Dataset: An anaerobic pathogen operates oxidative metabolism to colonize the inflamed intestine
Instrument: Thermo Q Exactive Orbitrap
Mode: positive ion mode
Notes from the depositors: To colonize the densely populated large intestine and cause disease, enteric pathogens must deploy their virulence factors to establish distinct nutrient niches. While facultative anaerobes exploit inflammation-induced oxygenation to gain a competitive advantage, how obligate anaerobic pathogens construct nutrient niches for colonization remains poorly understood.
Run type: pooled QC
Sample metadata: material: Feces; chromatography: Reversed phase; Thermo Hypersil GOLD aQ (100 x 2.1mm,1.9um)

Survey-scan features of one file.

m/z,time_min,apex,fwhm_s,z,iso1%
141.9587,0.46,1.2e6,2,-,-
113.9637,0.48,1.2e6,9,-,-
90.5262,0.48,7.3e5,1,-,-
141.9587,0.49,1.2e6,1,-,-
141.9587,0.51,1.3e6,1,-,-
134.0812,0.51,8.3e5,1,-,-
118.0862,0.52,2.9e6,1,-,-
90.5262,0.53,7.3e5,1,-,-
118.0862,0.54,3.1e6,3,-,-
134.0812,0.54,8.7e5,3,-,-
90.5262,0.54,7.0e5,1,-,-
90.5262,0.55,7.4e5,1,-,-
141.9587,0.56,1.3e6,4,-,-
90.5262,0.58,6.7e5,2,-,-
113.9638,0.58,1.1e6,1,-,-
141.9587,0.60,1.2e6,1,-,-
141.9587,0.62,1.3e6,1,-,-
118.0862,0.62,3.1e6,10,-,-
134.0812,0.62,8.6e5,2,-,-
134.0812,0.66,8.0e5,1,-,-
141.9587,0.66,1.3e6,4,1,4
90.5262,0.66,7.4e5,2,-,-
158.9614,0.66,8.1e5,18,-,-
90.5262,0.67,6.9e5,1,-,-
134.0812,0.69,8.3e5,2,-,-
90.5262,0.70,7.4e5,1,-,-
141.9587,0.70,1.2e6,1,-,-
141.9587,0.72,1.3e6,1,-,-
134.0812,0.72,8.3e5,1,-,-
134.0812,0.73,7.8e5,1,-,-
141.9587,0.75,1.3e6,3,-,-
118.0862,0.75,3.0e6,5,-,-
134.0812,0.75,8.1e5,9,-,-
141.9587,0.78,1.3e6,1,-,-
129.1386,0.82,1.7e6,2,-,-
180.7800,0.82,8.5e5,6,-,-
118.0862,0.83,2.6e6,1,-,-
270.6662,0.83,7.2e5,7,-,-
112.1120,0.84,1.5e6,3,-,-
176.1082,0.84,7.7e5,6,3,19
275.2078,0.85,1.0e6,8,-,-
81.5211,0.85,4.3e6,1,-,-
79.0182,0.85,1.8e6,1,-,-
206.6188,0.85,1.4e6,7,-,-
125.9863,0.86,5.2e6,1,-,-
70.0126,0.86,5.0e6,1,-,-
153.0328,0.86,2.7e6,1,-,-
138.1076,0.86,2.3e6,7,-,-
112.1120,0.86,2.1e6,4,-,-
71.0291,0.86,1.8e6,1,-,-
143.9968,0.86,1.3e6,1,-,-
308.2178,0.86,1.0e6,4,-,-
130.0168,0.86,3.2e6,1,-,-
84.0118,0.86,3.5e6,1,-,-
168.0255,0.86,2.4e6,6,-,-
160.1809,0.86,9.3e5,3,-,-
259.2129,0.86,9.2e5,6,-,-
145.0095,0.86,8.1e5,5,-,-
129.1386,0.87,4.3e6,5,-,-
202.1914,0.87,9.1e5,6,-,-
178.1081,0.87,8.0e5,6,-,-
142.9766,0.87,6.9e5,6,-,-
126.9989,0.87,7.5e5,5,-,-
152.1107,0.88,2.4e6,7,-,-
129.5943,0.88,2.3e6,7,-,-
173.6262,0.88,1.3e6,6,2,17
202.6289,0.88,1.2e6,5,-,-
92.0429,0.88,9.9e5,2,-,-
166.6184,0.88,8.5e5,3,-,-
210.1342,0.88,8.2e5,1,-,-
91.5050,0.88,6.9e5,1,-,-
195.6211,0.88,1.6e6,6,-,-
282.0056,0.88,9.8e5,4,-,-
215.1265,0.88,7.3e5,6,-,-
151.0410,0.88,7.1e5,1,-,-
82.0227,0.89,1.6e6,2,-,-
199.6110,0.89,1.2e6,6,2,29
283.0261,0.89,1.0e6,5,-,-
89.5071,0.89,1.5e6,6,-,-
117.9594,0.89,8.3e5,5,-,-
255.9383,0.89,6.8e5,4,-,-
141.9587,0.90,2.2e6,6,-,-
113.9637,0.90,1.7e6,17,-,-
72.0808,0.90,1.7e6,6,-,-
268.9479,0.90,1.2e6,4,-,-
425.9528,0.90,9.1e5,4,-,-
100.9671,0.90,8.6e5,5,-,-
268.0147,0.90,8.0e5,4,-,-
91.0247,0.90,7.8e5,4,-,-
162.9675,0.90,7.0e5,5,-,-
99.5124,0.90,3.2e6,5,-,-
200.9731,0.90,2.6e6,5,-,-
184.9856,0.90,2.5e6,5,-,-
280.9931,0.90,1.9e6,5,-,-
91.0062,0.90,1.9e6,4,-,-
71.5295,0.90,1.3e6,3,-,-
299.9637,0.90,1.3e6,5,-,-
112.9667,0.90,1.1e6,5,-,-
156.0142,0.90,1.0e6,5,-,-
309.9743,0.90,9.5e5,5,-,-
263.9331,0.90,9.1e5,4,-,-
147.5161,0.90,9.1e5,3,-,-
424.9556,0.90,8.8e5,4,-,-
89.1077,0.90,8.6e5,5,-,-
95.5458,0.90,8.3e5,4,-,-
304.9597,0.90,8.1e5,4,-,-
286.9584,0.90,7.5e5,5,-,-
130.0863,0.91,4.2e6,1,-,-
224.9897,0.91,3.3e6,5,-,-
91.0279,0.91,3.0e6,5,-,-
116.9619,0.91,2.4e6,5,-,-
98.5122,0.91,1.7e6,8,-,-
109.5786,0.91,1.7e6,4,-,-
92.5414,0.91,1.5e6,3,-,-
171.1003,0.91,1.2e6,6,-,-
94.5439,0.91,9.5e5,3,-,-
136.0082,0.91,7.9e5,3,-,-
267.0129,0.91,4.9e6,5,-,-
72.0279,0.91,1.8e6,4,-,-
182.9624,0.91,1.6e6,4,-,-
214.9176,0.91,1.5e6,5,-,-
89.5453,0.91,1.2e6,4,-,-
258.9371,0.91,1.2e6,3,-,-
111.5190,0.91,1.1e6,4,-,-
92.5226,0.91,1.1e6,4,-,-
187.6292,0.91,9.0e5,3,-,-
251.1601,0.91,8.6e5,6,-,-
185.0234,0.91,8.4e5,4,-,-
127.0028,0.91,8.3e5,4,-,-
186.6340,0.91,6.8e5,6,-,-
306.9568,0.91,6.8e5,3,-,-
102.0340,0.91,4.5e6,3,-,-
225.9866,0.91,3.9e6,5,1,18
198.9401,0.91,3.5e6,4,1,16
94.5471,0.91,3.1e6,5,-,-
84.0380,0.91,2.8e6,5,-,-
88.0235,0.91,1.3e6,5,-,-
153.9485,0.91,1.2e6,6,-,-
124.5839,0.91,1.1e6,3,-,-
423.9546,0.91,1.1e6,4,-,-
89.0087,0.91,9.7e5,5,-,-
194.9752,0.91,8.3e5,5,-,-
398.9056,0.91,7.9e5,3,-,-
260.0101,0.91,6.6e5,5,-,-
201.9741,0.91,6.5e5,2,-,-
185.9835,0.92,4.0e6,5,-,-
142.5896,0.92,2.1e6,6,-,-
190.9794,0.92,2.0e6,5,-,-
139.5274,0.92,1.9e6,5,-,-
92.0430,0.92,1.7e6,2,-,-
140.9618,0.92,1.6e6,5,-,-
103.0504,0.92,1.6e6,3,-,-
124.0870,0.92,1.5e6,6,-,-
75.0324,0.92,1.4e6,4,-,-
353.9468,0.92,1.2e6,5,-,-
102.5709,0.92,1.0e6,3,-,-
91.0145,0.92,1.0e6,4,-,-
70.5143,0.92,9.8e5,5,-,-
88.9530,0.92,8.1e5,5,-,-
198.6032,0.92,7.7e5,4,-,-
73.0278,0.92,7.6e5,2,-,-
181.9883,0.92,7.5e5,4,-,-
200.1030,0.92,7.4e5,3,-,-
143.5975,0.92,6.8e5,6,-,-
116.9718,0.92,6.8e5,4,-,-
99.5313,0.92,4.8e6,4,-,-
204.1344,0.92,4.7e6,4,1,11
101.0253,0.92,3.9e6,5,-,-
146.0299,0.92,3.7e6,5,-,-
144.9569,0.92,3.6e6,5,-,-
234.1449,0.92,3.4e6,4,-,-
149.9529,0.92,3.2e6,5,-,-
216.9507,0.92,2.9e6,5,-,-
86.9931,0.92,2.8e6,5,-,-
248.1605,0.92,2.5e6,3,-,-
218.9837,0.92,2.3e6,4,-,-
125.0379,0.92,2.1e6,4,-,-
92.5415,0.92,1.6e6,2,-,-
228.6138,0.92,1.6e6,5,-,-
97.9915,0.92,1.5e6,4,-,-
105.0033,0.92,1.3e6,3,-,-
80.0347,0.92,1.1e6,4,-,-
141.0510,0.92,9.1e5,3,-,-
312.9202,0.92,8.8e5,4,-,-
258.1449,0.92,8.7e5,4,-,-
202.9707,0.92,7.6e5,4,-,-
265.9300,0.92,7.2e5,4,-,-
140.5261,0.92,7.0e5,3,-,-
171.9918,0.92,6.9e5,4,-,-
218.1500,0.93,4.0e6,4,1,12
100.0113,0.93,3.6e6,5,-,-
102.9704,0.93,3.2e6,5,-,-
257.9771,0.93,3.0e6,5,-,-
261.1558,0.93,2.3e6,4,-,-
124.0412,0.93,2.0e6,4,-,-
156.5927,0.93,2.0e6,5,-,-
275.1713,0.93,1.8e6,3,-,-
118.0348,0.93,1.5e6,2,-,-
98.0138,0.93,1.4e6,5,-,-
138.0895,0.93,1.0e6,3,-,-
72.0091,0.93,1.0e6,3,-,-
192.9764,0.93,1.0e6,5,-,-
301.1506,0.93,9.7e5,5,-,-
71.5298,0.93,9.1e5,2,-,-
166.1138,0.93,8.8e5,7,-,-
129.5762,0.93,8.7e5,5,-,-
204.5851,0.93,7.0e5,2,-,-
163.1078,0.93,1.9e6,2,-,-
151.9498,0.93,1.8e6,5,-,-
186.9810,0.93,1.0e6,5,-,-
143.9591,0.93,9.6e5,6,-,-
337.9691,0.93,7.5e5,5,-,-
309.1655,0.93,5.1e6,3,1,15
115.9640,0.93,2.0e6,5,-,-
116.0706,0.93,1.7e6,3,-,-
100.5101,0.93,1.5e6,5,-,-
232.1405,0.93,1.4e6,6,-,-
129.1022,0.93,1.2e6,4,-,-
126.9896,0.93,1.1e6,5,-,-
117.5760,0.93,1.1e6,4,-,-
471.2184,0.93,1.0e6,3,-,-
123.5942,0.93,9.8e5,2,-,-
255.9445,0.93,8.7e5,4,-,-
73.5346,0.93,8.5e5,3,-,-
146.0813,0.93,8.1e5,3,-,-
83.5175,0.93,6.9e5,1,-,-
133.0972,0.94,2.9e6,3,-,-
112.0868,0.94,2.8e6,5,-,-
262.1511,0.94,9.1e5,4,-,-
265.1758,0.94,7.0e5,4,-,-
119.0140,0.94,7.0e5,5,-,-
182.0973,0.94,6.5e5,2,-,-
130.5220,0.94,6.5e5,3,-,-
156.0769,0.94,3.7e6,5,-,-
182.0926,0.94,1.0e6,3,-,-
276.1554,0.94,1.0e6,4,-,-
92.0440,0.94,1.0e6,4,-,-
131.1292,0.95,2.3e6,5,-,-
215.0878,0.95,1.8e6,3,-,-
265.1117,0.95,9.0e5,2,-,-
160.0843,0.95,9.0e5,3,-,-
189.1710,0.95,8.1e5,4,-,-
174.1603,0.95,7.6e5,6,-,-
238.1550,0.95,1.3e6,5,-,-
234.1813,0.95,1.2e6,3,-,-
231.0653,0.95,7.3e5,3,-,-
70.0127,0.95,5.2e6,1,-,-
291.9764,0.95,7.8e5,2,-,-
266.9276,0.95,7.2e5,2,-,-
250.9499,0.95,6.6e5,2,-,-
318.9374,0.96,1.2e6,2,-,-
237.0697,0.96,1.1e6,2,-,-
152.9473,0.96,9.9e5,3,-,-
177.9963,0.96,9.4e5,3,-,-
334.9143,0.96,7.8e5,2,-,-
402.9012,0.96,6.8e5,2,-,-
386.9249,0.96,6.6e5,2,-,-
204.9572,0.96,4.0e6,2,1,13
122.9244,0.96,1.6e6,1,-,-
220.9353,0.96,1.5e6,2,-,-
305.0570,0.96,7.5e5,2,-,-
272.9444,0.97,3.4e6,2,1,14
288.9185,0.97,1.8e6,2,1,13
424.8939,0.97,1.4e6,2,1,17
304.8951,0.97,8.0e5,2,-,-
544.8943,0.97,6.8e5,2,-,-
340.9319,0.97,2.1e6,2,1,15
408.9194,0.97,1.6e6,2,1,18
356.9063,0.97,1.5e6,2,1,15
476.9069,0.97,1.0e6,2,1,23
492.8817,0.97,1.0e6,2,1,19
82.0269,0.97,9.6e5,5,-,-
440.8688,0.97,7.8e5,2,-,-
304.1505,0.97,7.7e5,3,-,-
560.8693,0.97,7.1e5,2,-,-
372.8817,0.97,6.6e5,2,-,-
331.1476,0.97,6.4e5,3,-,-
161.1286,0.98,1.2e6,6,-,-
191.0768,0.98,4.8e6,3,1,7
164.9207,0.98,1.0e6,2,-,-
185.0689,0.98,8.7e5,3,-,-
180.8946,0.98,7.8e5,2,-,-
106.9506,0.99,4.2e6,2,-,-
327.0516,0.99,2.0e6,2,1,10
207.0508,0.99,1.9e6,3,1,7
259.0642,0.99,1.7e6,3,1,11
343.0256,0.99,1.5e6,3,-,-
395.0391,0.99,1.1e6,2,-,-
275.0381,0.99,8.7e5,3,-,-
566.8890,0.99,2.0e6,2,1,9
650.8501,0.99,1.7e6,2,1,11
718.8378,0.99,1.2e6,2,-,-
634.8764,0.99,1.1e6,2,-,-
702.8636,0.99,9.7e5,2,-,-
175.1442,0.99,8.4e5,4,-,-
463.0265,0.99,8.3e5,2,-,-
786.8252,0.99,7.4e5,2,-,-
750.7858,0.99,6.5e5,2,-,-
430.9140,0.99,4.1e6,3,1,9
514.8756,0.99,3.4e6,2,1,7
462.8617,0.99,3.2e6,2,1,7
498.9014,0.99,2.7e6,2,1,8
582.8629,0.99,2.4e6,2,1,12
598.8370,0.99,1.9e6,2,1,9
666.8242,0.99,1.3e6,2,-,-
410.8480,0.99,1.2e6,3,-,-
734.8119,0.99,1.0e6,2,-,-
411.0131,0.99,8.2e5,2,-,-
614.8110,0.99,8.1e5,2,-,-
802.7989,0.99,6.9e5,2,-,-
682.7982,0.99,6.8e5,2,-,-
189.1599,1.00,5.2e6,4,1,10
294.9391,1.00,5.0e6,3,1,5
394.8744,1.00,4.0e6,3,1,7
530.8494,1.00,2.2e6,2,-,-
478.8358,1.00,1.2e6,2,-,-
287.0704,1.00,9.3e5,3,-,-
355.0578,1.00,7.8e5,3,-,-
371.0317,1.00,6.8e5,3,-,-
106.9506,1.00,4.8e6,2,-,-
174.9382,1.00,4.4e6,3,-,-
219.0831,1.00,3.6e6,3,1,7
326.8869,1.00,3.5e6,3,1,7
235.0569,1.00,2.3e6,3,-,-
274.8734,1.00,1.8e6,3,-,-
546.8236,1.00,8.6e5,2,-,-
246.1562,1.00,7.0e5,7,-,-
572.8338,1.00,6.4e5,1,-,-
213.0750,1.01,3.6e6,3,1,7
156.1497,1.01,3.3e6,2,-,-
190.9121,1.01,2.3e6,3,-,-
124.9227,1.01,1.1e6,3,-,-
150.0139,1.01,9.3e5,3,-,-
342.8606,1.01,9.0e5,2,-,-
267.9780,1.01,8.5e5,2,-,-
296.0661,1.01,8.2e5,1,-,-
420.8851,1.01,7.4e5,2,-,-
280.0921,1.01,7.1e5,2,-,-
283.9520,1.01,6.5e5,2,-,-
232.8968,1.01,3.6e6,2,-,-
216.9229,1.01,3.1e6,2,-,-
234.8940,1.01,1.4e6,2,-,-
436.8588,1.01,1.4e6,2,-,-
300.8842,1.01,9.9e5,2,-,-
260.1970,1.01,9.5e5,2,-,-
352.8975,1.01,9.4e5,2,-,-
384.8452,1.01,9.4e5,2,-,-
452.8325,1.01,8.6e5,2,-,-
82.9454,1.01,8.4e5,2,-,-
268.1634,1.01,7.9e5,4,-,-
504.8462,1.01,7.8e5,2,-,-
264.8446,1.01,6.8e5,2,-,-
171.1493,1.01,6.7e5,2,-,-
215.9648,1.01,6.6e5,2,-,-
190.0976,1.01,6.4e5,1,-,-
370.2312,1.01,3.5e6,1,-,-
90.0553,1.01,3.2e6,1,-,-
357.2495,1.01,2.9e6,1,-,-
266.1599,1.01,2.8e6,2,-,-
288.2282,1.01,2.3e6,2,1,14
80.9484,1.01,2.1e6,2,-,-
112.8956,1.01,1.9e6,2,-,-
170.6036,1.01,1.8e6,1,-,-
248.8706,1.01,1.7e6,2,-,-
368.8715,1.01,1.5e6,2,-,-
218.0427,1.01,1.5e6,3,-,-
373.2445,1.01,1.2e6,2,-,-
324.2258,1.01,1.1e6,1,-,-
199.9908,1.01,8.9e5,2,-,-
250.8679,1.01,8.0e5,2,-,-
284.9102,1.01,7.6e5,2,-,-
120.1019,1.02,3.5e6,2,-,-
178.0088,1.02,1.9e6,3,-,-
96.9220,1.02,1.8e6,2,-,-
243.1707,1.02,9.7e5,2,-,-
122.0713,1.02,7.7e5,2,-,-
202.0478,1.02,7.7e5,2,-,-
285.9676,1.02,7.5e5,2,-,-
200.1759,1.02,6.5e5,2,-,-
134.0189,1.02,2.3e6,2,-,-
214.0063,1.02,2.2e6,2,-,-
185.9599,1.02,1.7e6,2,-,-
281.9937,1.02,1.0e6,1,-,-
193.9828,1.02,1.0e6,2,-,-
164.0294,1.02,9.6e5,2,-,-
149.9929,1.02,9.4e5,2,-,-
433.0929,1.02,9.1e5,3,-,-
297.9676,1.02,8.7e5,1,-,-
757.1988,1.02,7.4e5,3,-,-
341.1433,1.02,7.0e5,3,-,-
349.9811,1.02,6.9e5,1,-,-
449.0668,1.02,6.9e5,2,-,-
237.9733,1.02,6.7e5,2,-,-
365.9552,1.02,6.6e5,1,-,-
207.9984,1.03,2.8e6,1,-,-
207.2068,1.03,2.6e6,1,-,-
169.9859,1.03,2.6e6,2,-,-
229.9804,1.03,1.7e6,2,-,-
118.0861,1.03,5.2e6,1,-,-
287.2441,1.03,4.6e6,2,1,16
